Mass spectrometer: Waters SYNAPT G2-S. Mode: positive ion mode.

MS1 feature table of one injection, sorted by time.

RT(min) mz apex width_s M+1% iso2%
6.32 467.226 5.8e2 5 - -
6.32 209.950 3.9e2 23 - -
6.32 465.230 3.7e2 6 - -
6.32 209.945 3.2e2 6 - -
6.32 650.497 3.0e2 6 163 -
6.32 780.391 2.9e2 5 - -
6.32 177.957 2.8e2 29 - -
6.32 851.901 2.2e2 5 - -
6.32 295.195 1.8e2 14 - -
6.32 154.968 1.8e2 12 - -
6.32 276.898 1.6e2 12 - -
6.35 198.000 5.6e2 186 - -
6.35 583.293 4.8e2 6 - -
6.35 781.000 3.7e2 6 - -
6.35 653.332 2.3e2 6 - -
6.35 361.146 2.0e2 6 - -
6.35 787.648 1.8e2 5 - -
6.35 129.979 1.7e2 12 - -
6.35 171.978 1.4e2 12 - -
6.37 148.977 1.1e3 129 - -
6.37 630.117 4.5e2 5 - -
6.37 158.040 3.7e2 13 - -
6.37 629.917 3.3e2 8 - -
6.37 303.141 2.3e2 6 - -
6.37 781.196 1.9e2 5 - -
6.37 267.130 1.9e2 14 - -
6.37 211.939 1.8e2 8 - -
6.37 216.941 1.6e2 5 - -
6.37 629.719 1.3e2 5 - -
6.39 588.409 9.6e2 5 27 -
6.39 673.359 7.3e2 5 27 -
6.39 348.175 7.0e2 7 38 -
6.39 213.922 4.4e2 114 - -
6.39 689.337 4.4e2 6 - -
6.39 668.404 3.1e2 5 - -
6.39 196.003 2.1e2 4 - -
6.39 655.350 1.6e2 9 - -
6.39 143.981 1.5e2 7 - -
6.39 233.184 1.4e2 6 - -
6.39 236.028 1.4e2 18 - -
